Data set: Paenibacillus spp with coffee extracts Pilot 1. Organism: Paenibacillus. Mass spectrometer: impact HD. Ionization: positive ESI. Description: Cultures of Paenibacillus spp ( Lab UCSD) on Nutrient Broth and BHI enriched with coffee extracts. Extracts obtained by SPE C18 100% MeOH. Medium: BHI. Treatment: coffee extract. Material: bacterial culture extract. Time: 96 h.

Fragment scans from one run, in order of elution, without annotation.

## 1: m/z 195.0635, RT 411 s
83.0195  7
109.0037  5
110.0352  25
123.0093  14
138.0347  100
139.0379  5
195.0636  25

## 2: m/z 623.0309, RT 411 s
184.8620  12
228.9612  8
245.9166  5
247.9131  4
248.9640  5
269.9262  5
271.9160  6
284.8009  5
291.9199  7
311.9364  5
329.9427  4
331.9375  6
351.9489  9
373.9560  6
391.9668  5
393.9588  21
395.9581  4
413.9687  12
415.9644  11
455.9818  18
475.9872  24
477.9843  40
478.9809  6
540.0027  100
541.0071  9
558.0151  29
623.0319  89

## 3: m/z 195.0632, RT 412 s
83.0208  12
109.0019  5
110.0357  25
123.0088  15
138.0342  100
139.0365  7
195.0633  31

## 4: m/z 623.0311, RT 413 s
184.8650  12
228.9594  7
266.8773  4
287.9297  5
289.9271  5
291.9246  4
329.9444  5
331.9430  13
351.9479  9
352.9320  6
353.9462  5
393.9601  21
395.9562  4
413.9723  14
415.9654  21
455.9793  19
457.9760  6
475.9876  20
477.9857  35
478.9823  4
540.0023  100
541.0055  12
558.0137  32
623.0311  91

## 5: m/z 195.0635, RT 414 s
83.0186  5
98.0223  4
110.0353  35
123.0085  18
138.0349  100
139.0384  6
195.0629  23

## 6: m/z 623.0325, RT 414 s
125.9581  5
184.8622  8
228.9614  5
247.9104  4
289.9259  9
329.9481  5
331.9422  14
351.9520  8
353.9457  6
393.9600  19
413.9691  16
415.9598  12
455.9816  18
475.9879  19
477.9839  38
495.9940  4
540.0027  100
541.0042  9
558.0138  30
559.0197  5
623.0317  82

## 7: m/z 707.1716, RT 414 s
162.8806  5
184.8645  12
186.9696  4
209.9225  4
228.9650  6
281.0829  3
346.7798  7
348.8924  4
495.2614  12
551.3270  5
552.3340  6
607.3906  12
608.3914  4
609.3875  4
663.4513  3
705.3699  4
707.1705  100

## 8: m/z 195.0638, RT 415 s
83.0201  6
98.0219  5
109.0029  7
110.0344  24
123.0089  18
138.0343  100
139.0363  6
154.0435  5
195.0621  30

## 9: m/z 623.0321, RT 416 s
125.9580  5
184.8622  16
214.9414  5
228.9626  7
247.9195  5
267.9265  6
269.9185  8
287.9321  6
289.9284  12
290.9153  8
311.9345  6
331.9417  10
333.9346  8
351.9518  14
352.9306  4
391.9691  5
393.9615  21
394.9674  6
413.9702  22
415.9643  21
455.9847  24
457.9734  6
475.9881  22
477.9840  38
478.9847  7
540.0019  100
541.0041  19
558.0153  29
623.0308  90

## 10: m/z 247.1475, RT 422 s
107.0233  6
124.0528  100
125.0567  10
148.0578  24
165.0848  7

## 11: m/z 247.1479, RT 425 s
83.0186  5
107.0244  13
124.0537  100
148.0572  29
154.0437  4
165.0863  8
184.8608  6

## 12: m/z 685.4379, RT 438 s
104.9559  1
184.8643  2
186.9715  1
266.8775  1
268.9837  1
519.2567  5
520.2613  2
685.4374  100

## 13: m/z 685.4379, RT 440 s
104.9564  1
184.8645  1
186.9707  1
228.9628  1
266.8733  1
268.9817  1
346.7804  1
519.2595  5
520.2604  1
685.4378  100

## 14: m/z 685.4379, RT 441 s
104.9539  1
172.9538  1
176.0397  1
184.8630  1
186.9702  1
228.9636  1
266.8725  1
268.9839  1
284.7972  1
519.2584  6
520.2627  2
685.4374  100

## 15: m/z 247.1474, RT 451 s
107.0233  8
124.0535  100
125.0557  6
148.0562  32
165.0851  10
166.9811  4
184.8613  9

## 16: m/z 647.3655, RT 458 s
104.9547  7
133.9887  2
166.9800  2
176.0378  3
176.9947  2
184.8653  5
185.8673  2
186.9700  9
228.9644  2
254.9622  2
266.8741  3
323.1454  2
334.8633  2
587.5611  2
645.3467  2
647.3633  100

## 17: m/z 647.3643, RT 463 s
104.9552  1
132.9561  1
172.9530  1
176.0369  1
180.9351  1
184.8631  2
184.9534  1
186.9702  2
196.9690  1
254.9661  1
266.8679  1
268.9786  1
323.1480  1
608.4247  1
644.5594  1
647.3633  100

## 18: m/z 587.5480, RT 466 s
90.9353  1
104.9559  2
105.9570  1
172.9522  1
175.0087  1
176.0391  4
176.9867  1
184.8644  2
186.9700  6
268.9841  1
354.9647  1
437.1890  1
474.3083  1
519.2576  18
520.2623  7
585.4382  1
585.4867  1
585.5280  1
587.5479  100

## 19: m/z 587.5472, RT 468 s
64.9338  1
104.9549  3
107.9284  1
156.9645  1
172.9532  3
175.0089  1
176.0386  1
176.9863  1
184.8649  1
186.9698  5
196.9686  1
252.8582  1
254.9645  1
266.8732  1
268.9801  2
519.2574  18
520.2631  5
585.4285  1
585.5315  1
587.5474  100

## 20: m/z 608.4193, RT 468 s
104.9561  10
166.9836  3
172.9542  3
176.0412  6
186.9696  13
187.9756  3
214.9426  2
254.9637  3
268.9913  3
310.2938  4
525.2874  2
605.4177  2
608.4216  100

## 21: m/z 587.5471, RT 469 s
64.9311  1
104.9570  4
166.9782  1
172.9525  1
175.0076  2
176.0405  2
184.8631  4
186.9701  5
187.9714  1
228.9658  1
254.9632  1
268.9727  1
362.1854  1
474.3127  2
519.2564  14
520.2601  4
529.8995  1
585.4508  1
585.5314  1
587.5482  100

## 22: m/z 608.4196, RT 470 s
104.9562  7
162.0224  1
166.9788  2
175.0095  3
176.0389  3
184.8615  5
186.9705  13
235.9689  2
268.9781  2
310.3016  2
605.4438  3
608.4188  100

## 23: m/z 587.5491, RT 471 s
64.9318  1
71.9422  1
104.9561  4
172.9510  1
175.0053  1
176.0408  2
184.8645  2
186.9702  5
196.9710  1
250.9902  1
254.9646  1
268.9805  1
284.7946  1
418.2433  2
474.3025  1
519.2590  19
520.2615  6
521.2576  1
559.4353  1
585.4442  3
585.5273  2
587.5494  100

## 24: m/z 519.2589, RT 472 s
64.9344  2
104.9561  11
123.0846  1
128.9238  2
160.9904  1
172.9531  1
176.0379  2
184.8624  3
184.9589  1
186.9698  6
196.9702  1
209.9218  1
286.9818  1
437.1857  2
438.1912  1
517.3676  3
519.2582  100

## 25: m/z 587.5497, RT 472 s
62.9362  1
90.9367  1
104.9566  4
172.9543  3
176.0386  1
176.9857  1
184.8637  1
186.9706  6
196.9691  1
228.9662  1
254.9655  3
266.8806  1
268.9872  1
519.2581  17
520.2662  6
565.9065  1
585.4431  3
585.4829  1
585.5289  2
587.5501  100

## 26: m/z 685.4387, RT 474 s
104.9552  1
186.9678  1
519.2565  2
520.2626  1
608.4207  1
685.4384  100

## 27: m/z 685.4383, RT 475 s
104.9549  1
186.9689  1
519.2555  2
520.2617  1
685.4376  100

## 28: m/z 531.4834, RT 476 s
104.9567  11
172.9526  2
175.0099  3
184.8658  3
186.9709  10
196.9696  4
217.0625  2
266.8727  3
458.3999  3
529.3759  3
529.4548  3
531.4826  100

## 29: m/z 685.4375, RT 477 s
184.8644  1
186.9701  1
519.2576  3
520.2601  1
647.3605  1
685.4377  100

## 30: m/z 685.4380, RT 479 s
104.9548  1
186.9725  1
519.2582  3
520.2621  1
685.4373  100
